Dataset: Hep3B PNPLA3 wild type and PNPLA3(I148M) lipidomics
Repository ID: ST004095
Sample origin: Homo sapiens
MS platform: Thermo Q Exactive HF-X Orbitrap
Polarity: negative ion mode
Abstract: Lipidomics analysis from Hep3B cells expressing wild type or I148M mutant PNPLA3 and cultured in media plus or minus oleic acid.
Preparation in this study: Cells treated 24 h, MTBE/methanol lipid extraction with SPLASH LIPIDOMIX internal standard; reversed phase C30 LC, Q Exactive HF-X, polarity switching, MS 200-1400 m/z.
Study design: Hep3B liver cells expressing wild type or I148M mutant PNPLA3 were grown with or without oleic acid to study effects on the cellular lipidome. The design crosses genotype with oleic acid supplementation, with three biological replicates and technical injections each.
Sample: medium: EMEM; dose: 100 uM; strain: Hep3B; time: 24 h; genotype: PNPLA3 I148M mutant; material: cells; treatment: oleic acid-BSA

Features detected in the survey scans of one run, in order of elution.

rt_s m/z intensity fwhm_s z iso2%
823 294.1792 7.4e4 23 - -
823 411.3844 7.3e4 24 - -
823 611.4897 6.1e4 8 - -
823 847.6171 5.3e4 18 - -
823 1022.5530 4.9e4 21 - -
823 409.3111 4.5e4 17 - -
823 744.5958 4.4e4 24 - -
824 439.4155 2.3e5 59 - -
824 509.4938 1.1e5 54 - -
824 713.5379 8.7e4 7 1 -
824 236.1051 8.4e4 15 - -
824 988.6934 7.5e4 7 - -
824 511.4732 7.1e4 10 - -
824 221.1544 7.0e4 29 - -
824 482.3355 6.7e4 13 - -
824 1253.7548 6.3e4 7 1 -
824 903.5985 6.1e4 7 - -
824 537.5251 5.9e4 46 - -
824 950.6092 5.4e4 19 1 -
824 329.2333 5.2e4 21 - -
824 299.2591 5.2e4 23 - -
824 297.2433 5.0e4 29 - -
824 271.2280 4.9e4 44 - -
824 980.5837 4.6e4 16 - -
824 277.1444 4.4e4 30 - -
824 941.5552 4.1e4 19 - -
824 680.5155 4.1e4 4 - -
825 637.5051 3.6e5 6 1 -
825 681.5116 1.9e5 7 1 -
825 316.9476 9.9e4 35 - -
825 513.4515 4.2e4 7 - -
826 1329.8042 6.1e4 4 - -
826 211.0972 4.3e4 45 - -
827 1367.8406 1.1e5 7 1 36
827 819.5307 4.4e4 9 - -
827 904.6011 4.1e4 4 - -
827 551.5411 4.0e4 24 - -
828 749.4994 9.0e4 7 - -
829 818.5355 1.3e5 7 1 -
829 1180.7568 1.1e5 6 1 -
829 888.5820 7.3e4 20 1 -
829 886.5201 6.8e4 6 - -
829 1330.8046 4.7e4 4 - -
830 908.6391 3.4e5 25 - -
830 838.5972 2.1e5 20 - -
830 956.6122 8.6e4 7 1 -
830 891.6819 7.4e4 10 1 -
830 233.9303 7.1e4 74 - -
830 1399.8675 7.0e4 5 1 -
830 703.5481 4.5e4 14 - -
830 1082.6964 4.1e4 6 1 -
831 848.5423 1.5e5 8 1 -
831 1480.8888 1.1e5 7 1 50
831 666.5097 8.6e4 42 - -
831 662.5344 7.4e4 5 - -
831 842.5841 4.6e4 8 - -
831 204.9399 4.1e4 35 - -
832 962.6785 1.4e5 8 1 20
832 594.5470 1.3e5 6 1 -
832 1133.7040 5.8e4 13 - -
832 1248.3096 4.9e4 9 1 86
832 916.5308 4.5e4 6 1 -
832 910.5136 4.3e4 7 - -
833 1438.8780 2.4e5 6 1 45
833 839.5996 1.3e5 18 - -
833 704.5456 1.1e5 8 1 -
833 868.6058 9.7e4 18 1 -
833 1218.7330 9.4e4 7 1 -
833 1104.7427 5.5e4 7 1 -
834 600.5129 4.1e5 7 1 25
834 627.5318 2.8e5 7 1 -
834 840.5742 2.4e5 11 1 -
834 866.5889 1.7e5 20 1 -
834 724.5205 8.8e4 7 1 -
834 378.9182 6.4e4 31 - -
835 636.5581 1.5e5 8 1 -
835 241.9960 8.6e4 41 - -
835 242.9944 4.6e4 14 - -
835 888.6763 4.5e4 6 - -
835 446.9057 4.2e4 32 - -
836 264.9343 7.5e4 47 - -
836 766.5867 7.4e4 17 - -
836 889.6802 4.5e4 5 - -
836 694.5995 4.3e4 6 1 -
837 1277.8090 1.1e5 6 1 38
837 310.9309 1.1e5 38 - -
837 452.9226 4.1e4 28 - -
838 329.0325 1.6e5 49 - -
838 865.6180 9.8e4 24 - -
838 232.9863 9.6e4 30 - -
838 212.9104 8.0e4 26 - -
838 707.5286 6.6e4 7 1 -
839 228.9054 1.2e5 18 - -
839 870.6205 6.9e4 30 - -
839 775.5149 6.4e4 7 - -
840 699.4971 7.1e4 42 - -
840 1341.8251 6.1e4 12 1 41
840 1227.7399 5.5e4 6 1 -
840 384.9352 1.5e5 20 - -
840 858.5793 7.6e4 16 - -
